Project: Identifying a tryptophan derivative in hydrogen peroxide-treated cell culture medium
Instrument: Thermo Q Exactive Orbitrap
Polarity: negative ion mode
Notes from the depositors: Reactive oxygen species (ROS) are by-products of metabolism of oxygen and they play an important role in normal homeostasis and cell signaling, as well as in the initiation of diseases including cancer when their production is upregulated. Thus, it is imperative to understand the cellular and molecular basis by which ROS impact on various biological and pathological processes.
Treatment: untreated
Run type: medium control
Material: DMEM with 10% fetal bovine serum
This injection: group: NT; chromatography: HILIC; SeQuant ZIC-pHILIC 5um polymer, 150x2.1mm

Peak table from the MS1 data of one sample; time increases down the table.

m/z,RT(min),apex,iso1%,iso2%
181.014,13.35,4.0e4,-,-
374.847,13.35,4.0e4,-,-
363.048,13.35,2.4e4,-,-
335.158,13.40,4.8e4,-,-
94.963,13.42,4.9e4,-,-
273.013,13.47,4.3e4,-,-
293.136,13.47,2.4e4,-,-
109.040,13.49,1.9e5,-,-
307.151,13.49,1.3e5,14,-
274.001,13.49,1.3e5,-,-
132.056,13.49,1.2e5,7,-
273.004,13.49,1.1e5,-,-
357.000,13.49,1.1e5,9,-
145.051,13.49,8.7e4,-,-
91.029,13.49,8.4e4,-,-
131.035,13.49,7.4e4,-,-
274.010,13.49,6.9e4,-,-
163.062,13.49,6.3e4,-,-
122.035,13.49,6.1e4,-,-
136.051,13.49,5.9e4,-,-
148.051,13.49,5.1e4,-,-
121.051,13.49,5.0e4,-,-
120.056,13.49,4.7e4,-,-
150.066,13.49,4.5e4,-,-
123.055,13.49,4.2e4,-,-
186.078,13.49,4.1e4,-,-
332.980,13.49,3.9e4,-,-
110.035,13.49,3.9e4,-,-
159.066,13.49,3.8e4,-,-
105.045,13.49,3.6e4,-,-
157.051,13.49,3.5e4,-,-
108.019,13.49,3.3e4,-,-
171.067,13.49,3.3e4,-,-
130.040,13.49,3.1e4,-,-
147.067,13.49,3.1e4,-,-
118.040,13.49,3.1e4,-,-
121.040,13.49,2.8e4,-,-
149.046,13.49,2.7e4,-,-
68.013,13.49,2.6e4,-,-
90.009,13.49,2.5e4,-,-
523.059,13.49,2.4e4,-,-
96.986,13.52,1.0e5,-,-
91.039,13.52,7.3e4,-,-
89.036,13.52,4.6e4,-,-
427.076,13.52,3.4e4,-,-
416.967,13.52,2.5e4,-,-
425.081,13.54,2.3e5,-,-
333.977,13.54,4.7e4,-,-
430.098,13.54,3.1e4,-,-
524.056,13.54,2.6e4,-,-
430.085,13.56,7.9e4,-,-
402.995,13.56,6.8e4,-,-
429.088,13.56,6.1e4,-,-
434.105,13.56,3.0e4,-,-
179.019,13.56,2.8e4,-,-
241.012,13.58,1.4e5,-,-
403.992,13.58,7.1e4,-,-
219.562,13.60,1.4e5,21,-
538.112,13.60,2.8e4,24,-
159.067,13.60,2.7e4,-,-
440.133,13.63,2.3e5,18,-
189.003,13.63,3.4e4,-,-
96.951,13.65,7.0e4,-,-
96.985,13.65,6.1e4,-,-
196.928,13.67,5.6e4,-,-
253.924,13.69,4.1e4,-,-
270.935,13.69,3.1e4,-,-
234.913,13.72,1.9e5,-,-
348.912,13.72,7.4e4,-,-
262.963,13.72,4.9e4,-,-
199.969,13.72,4.8e4,-,-
191.019,13.72,3.3e4,-,-
330.902,13.74,1.5e5,16,-
312.891,13.74,1.1e5,-,-
94.997,13.74,4.9e4,-,-
238.910,13.74,4.0e4,-,-
96.986,13.76,7.1e4,-,-
254.921,13.76,2.8e4,-,-
91.029,13.76,2.6e4,-,-
408.879,13.78,2.4e4,-,-
156.942,13.80,4.4e4,-,-
200.986,13.80,3.6e4,-,-
154.946,13.80,3.4e4,-,-
289.081,13.83,8.0e4,13,-
196.928,13.83,5.4e4,-,-
94.996,13.83,4.8e4,-,-
91.039,13.85,7.7e4,-,-
288.084,13.85,6.4e4,-,-
149.008,13.87,2.0e5,-,-
339.064,13.87,1.1e5,-,-
158.943,13.87,7.7e4,-,-
338.067,13.87,7.4e4,-,-
192.919,13.87,3.3e4,-,-
348.903,13.89,2.2e5,14,-
194.905,13.89,5.9e4,-,-
116.927,13.89,3.2e4,-,-
118.998,13.91,8.3e4,-,-
272.915,13.94,7.5e4,-,-
96.942,13.94,7.1e4,-,-
175.936,13.94,2.8e4,-,-
194.927,13.96,1.9e5,-,-
216.919,13.96,8.8e4,-,-
254.904,13.96,7.4e4,-,-
216.909,13.96,6.7e4,-,-
330.893,13.96,4.4e4,-,-
271.925,13.96,4.1e4,17,-
426.881,13.96,3.1e4,-,-
96.977,13.98,5.8e4,-,-
236.023,14.03,4.9e4,-,-
91.039,14.05,9.2e4,-,-
353.005,14.05,5.1e4,-,-
139.039,14.05,2.9e4,-,-
125.899,14.07,1.4e5,-,-
634.125,14.07,7.9e4,-,-
93.018,14.07,5.4e4,-,-
94.963,14.07,3.9e4,-,-
712.109,14.07,3.6e4,-,-
633.128,14.07,2.8e4,-,-
168.980,14.09,1.0e5,-,-
308.581,14.09,4.9e4,-,-
94.997,14.09,4.5e4,-,-
273.086,14.09,3.5e4,-,-
338.021,14.09,2.3e4,-,-
310.086,14.13,2.5e5,-,-
309.082,14.13,1.6e5,28,-
617.166,14.13,1.0e5,-,-
307.577,14.13,9.0e4,-,-
674.057,14.13,7.6e4,-,-
308.079,14.13,6.7e4,-,-
114.937,14.13,5.4e4,-,-
91.029,14.13,5.3e4,-,-
337.023,14.13,4.5e4,30,33
203.375,14.13,4.0e4,-,-
616.136,14.13,3.9e4,40,-
679.050,14.13,3.5e4,-,-
337.522,14.13,3.3e4,41,-
203.707,14.13,3.3e4,-,-
338.522,14.13,2.8e4,52,-
272.089,14.13,2.7e4,-,-
619.173,14.15,2.1e5,25,-
616.163,14.15,1.2e5,-,-
675.055,14.15,8.3e4,-,-
710.111,14.15,7.8e4,56,-
676.053,14.15,7.5e4,61,65
618.170,14.15,7.5e4,-,-
711.109,14.15,6.2e4,-,-
635.122,14.15,6.2e4,28,-
96.986,14.15,4.3e4,-,-
610.115,14.15,4.0e4,-,-
336.524,14.15,4.0e4,-,-
673.060,14.15,3.5e4,-,-
709.112,14.15,3.4e4,-,-
310.588,14.15,2.9e4,-,-
304.061,14.15,2.5e4,-,-
336.026,14.15,2.4e4,-,-
613.418,14.15,2.4e4,-,-
94.996,14.18,5.0e4,-,-
80.964,14.20,9.4e4,-,-
107.035,14.24,2.5e5,-,-
216.909,14.24,1.5e5,-,-
109.040,14.24,1.2e5,-,-
132.056,14.24,6.6e4,-,-
94.963,14.24,4.7e4,-,-
163.062,14.24,4.7e4,-,-
145.051,14.24,4.6e4,-,-
96.951,14.24,4.1e4,-,-
131.035,14.24,4.0e4,-,-
122.035,14.24,3.8e4,-,-
136.051,14.24,3.6e4,-,-
148.051,14.24,3.5e4,-,-
121.051,14.24,3.2e4,-,-
133.051,14.24,3.2e4,-,-
110.035,14.24,3.2e4,-,-
120.056,14.24,3.0e4,-,-
134.035,14.24,2.9e4,-,-
105.045,14.24,2.7e4,-,-
96.942,14.27,1.2e5,-,-
91.029,14.27,5.6e4,-,-
175.062,14.27,2.4e4,-,-
248.054,14.29,4.5e4,-,-
322.930,14.29,4.0e4,-,-
249.051,14.29,2.5e4,-,-
244.952,14.31,1.8e5,-,-
96.977,14.31,7.8e4,-,-
330.892,14.31,3.8e4,-,-
252.915,14.33,2.1e5,-,-
158.009,14.33,4.0e4,-,-
247.057,14.33,4.0e4,-,-
334.958,14.33,3.5e4,-,-
226.942,14.33,3.2e4,-,-
176.935,14.33,3.2e4,-,-
118.917,14.33,2.8e4,-,-
348.903,14.36,1.7e5,17,13
176.926,14.36,7.6e4,-,-
271.925,14.36,4.7e4,19,-
272.922,14.36,4.2e4,-,-
254.913,14.36,3.8e4,-,-
282.953,14.36,2.5e4,-,-
254.904,14.38,1.3e5,-,-
272.915,14.38,1.1e5,-,-
91.029,14.38,5.2e4,-,-
93.018,14.38,5.0e4,-,-
216.928,14.38,4.3e4,-,-
158.943,14.38,3.3e4,-,-
156.942,14.38,3.3e4,-,-
262.953,14.38,2.8e4,-,-
288.950,14.41,1.9e5,-,-
210.972,14.41,1.1e5,-,-
186.964,14.41,8.9e4,-,-
228.921,14.41,7.0e4,-,-
158.934,14.41,5.2e4,-,-
287.953,14.41,4.2e4,-,-
116.927,14.41,4.1e4,-,-
270.939,14.41,3.7e4,-,-
200.986,14.41,3.6e4,-,-
366.927,14.41,3.4e4,-,-
209.975,14.41,3.1e4,-,-
96.949,14.41,2.8e4,-,-
332.881,14.41,2.5e4,-,-
216.918,14.43,1.5e5,-,-
314.896,14.43,3.0e4,-,-
238.901,14.43,3.0e4,-,-
96.942,14.45,1.7e5,-,-
91.039,14.45,8.3e4,-,-
336.869,14.45,3.5e4,-,-
238.891,14.45,3.2e4,-,-
175.936,14.47,6.2e4,-,-
214.832,14.52,3.0e4,-,-
330.851,14.52,2.4e4,-,-
256.890,14.52,2.4e4,-,-
120.937,14.55,4.9e4,-,-
316.873,14.55,4.7e4,-,-
218.905,14.57,1.0e5,-,-
198.927,14.57,5.3e4,-,-
100.959,14.57,3.4e4,-,-
259.839,14.57,3.3e4,-,-
279.344,14.57,2.5e4,-,-
330.842,14.59,1.2e5,-,-
79.956,14.59,9.6e4,-,-
91.039,14.59,7.2e4,-,-
386.594,14.59,5.4e4,-,-
134.915,14.59,5.2e4,-,-
156.938,14.59,3.2e4,-,-
130.040,14.59,2.9e4,-,-
272.905,14.59,2.6e4,-,-
172.970,14.59,2.5e4,-,-
218.913,14.59,2.5e4,-,-
292.895,14.61,1.6e5,-,-
136.939,14.61,1.5e5,13,13
236.883,14.61,9.5e4,-,-
198.918,14.61,6.7e4,-,-
98.973,14.61,5.2e4,-,-
434.826,14.61,4.8e4,-,-
91.029,14.61,4.7e4,-,-
412.844,14.61,4.6e4,-,-
178.912,14.61,4.1e4,-,-
98.937,14.61,4.0e4,-,-
163.062,14.61,4.0e4,-,-
107.043,14.61,3.9e4,-,-
386.096,14.61,3.9e4,-,-
133.051,14.61,3.6e4,-,-
118.040,14.61,3.4e4,-,-
774.197,14.61,3.1e4,-,-
90.009,14.61,3.0e4,-,-
171.067,14.61,3.0e4,-,-
157.051,14.61,3.0e4,-,-
628.515,14.61,2.5e4,-,-
387.594,14.61,2.4e4,-,-
156.926,14.61,2.4e4,-,-
152.917,14.64,2.0e5,-,-
314.865,14.64,8.6e4,20,31
232.874,14.64,7.0e4,-,-
94.963,14.64,4.8e4,-,-
136.952,14.64,4.5e4,-,-
180.942,14.64,4.2e4,-,-
775.196,14.64,2.9e4,-,-
905.066,14.64,2.3e4,-,-
290.968,14.66,4.3e4,-,-
308.048,14.66,3.1e4,-,-
196.872,14.66,2.3e4,-,-
84.008,14.68,1.6e5,-,-
91.039,14.68,8.4e4,-,-
387.093,14.68,4.3e4,-,-
96.925,14.68,4.2e4,-,-
122.992,14.68,2.5e4,-,-
336.859,14.70,1.6e5,-,-
232.883,14.70,6.9e4,-,-
456.809,14.70,4.6e4,-,-
434.814,14.70,3.1e4,-,-
96.950,14.73,4.4e4,-,-
338.855,14.73,2.7e4,-,-
330.851,14.73,2.7e4,-,-
352.833,14.73,2.5e4,-,-
96.985,14.73,2.4e4,-,-
138.970,14.75,2.2e5,-,-
218.944,14.75,2.9e4,-,-
91.005,14.75,2.5e4,-,-
238.891,14.77,4.9e4,-,-
91.029,14.77,4.3e4,-,-
176.932,14.77,3.6e4,-,-
192.909,14.77,2.5e4,-,-
216.918,14.79,1.5e5,-,-
85.028,14.79,1.2e5,7,-
272.915,14.79,1.1e5,-,-
158.934,14.79,6.5e4,-,-
336.869,14.79,4.0e4,-,-
177.022,14.79,3.9e4,-,-
254.991,14.79,3.9e4,-,-
282.953,14.79,2.7e4,-,-
187.024,14.82,3.7e4,-,-
352.959,14.82,2.9e4,-,-
314.896,14.82,2.7e4,-,-
96.951,14.84,3.2e4,-,-
98.973,14.84,2.8e4,-,-
238.901,14.86,4.2e4,-,-
348.903,14.88,2.4e5,14,11
252.915,14.88,2.1e5,-,-
96.976,14.88,1.4e5,-,-
271.925,14.88,5.7e4,26,-
272.922,14.88,5.4e4,-,-
330.892,14.88,4.0e4,20,-
426.880,14.88,2.4e4,-,-
194.946,14.95,7.9e4,-,-
132.867,14.95,5.9e4,-,-
176.935,14.95,3.1e4,-,-
175.024,14.98,9.8e4,6,-
254.913,14.98,4.4e4,-,-
96.986,15.00,2.9e4,-,-
118.951,15.02,5.3e4,-,-
96.941,15.05,6.9e4,-,-
209.009,15.07,4.8e4,-,-
96.942,15.11,6.5e4,-,-
111.008,15.14,1.1e5,-,-
372.971,15.14,6.6e4,-,-
234.913,15.16,5.2e4,-,-
205.035,15.16,2.8e4,-,-
91.039,15.18,8.3e4,-,-
193.023,15.18,3.3e4,-,-
133.013,15.21,9.9e4,-,-
96.941,15.21,5.1e4,-,-
170.996,15.23,5.0e4,-,-
330.902,15.23,4.0e4,-,-
252.924,15.25,1.4e5,-,-
94.996,15.25,4.8e4,-,-
96.986,15.25,2.8e4,-,-
191.067,15.25,2.4e4,-,-
195.033,15.28,1.7e5,18,4
216.928,15.28,6.1e4,-,-
136.949,15.28,5.4e4,-,-
136.961,15.28,4.5e4,-,-
312.891,15.28,2.8e4,-,-
152.926,15.30,6.4e4,-,-
194.029,15.30,3.9e4,-,-
244.997,15.30,2.5e4,-,-
94.962,15.35,4.2e4,-,-
216.919,15.37,8.4e4,-,-
158.943,15.39,7.3e4,-,-
91.029,15.41,4.5e4,-,-
96.951,15.41,2.7e4,-,-
190.971,15.41,2.4e4,-,-
117.018,15.44,1.7e5,4,-
294.994,15.44,7.5e4,-,-
154.965,15.46,7.7e4,-,-
161.008,15.46,3.3e4,-,-
304.061,15.48,1.4e5,8,13
91.039,15.48,8.4e4,-,-
96.986,15.48,2.5e4,-,-
191.067,15.48,2.3e4,-,-
305.058,15.51,1.8e5,9,5
204.033,15.62,7.0e4,-,-
196.928,15.62,4.3e4,-,-
248.023,15.65,1.9e5,8,5
252.030,15.65,5.4e4,-,-
147.029,15.65,2.7e4,-,-
91.029,15.67,7.6e4,-,-
94.963,15.67,4.2e4,-,-
139.006,15.67,2.8e4,-,-
96.942,15.69,2.4e4,-,-
336.899,15.74,2.6e4,-,-
145.051,15.76,1.1e5,-,-
580.025,15.83,1.1e5,21,-
579.029,15.83,9.5e4,-,-
391.051,15.85,4.8e4,-,-
129.018,15.90,3.9e4,-,-
97.040,15.90,2.6e4,-,-
109.040,15.97,2.5e5,4,2
83.024,15.97,2.2e5,-,-
132.056,15.97,1.7e5,-,-
145.051,15.97,1.6e5,7,-
131.035,15.97,1.4e5,-,-
148.051,15.97,9.3e4,-,-
121.051,15.97,7.7e4,-,-
134.035,15.97,6.3e4,-,-
120.056,15.97,6.2e4,-,-
157.051,15.97,5.9e4,-,-
159.067,15.97,5.8e4,-,-
186.078,15.97,5.7e4,-,-
130.040,15.97,5.5e4,-,-
105.045,15.97,5.2e4,-,-
150.066,15.97,5.2e4,-,-
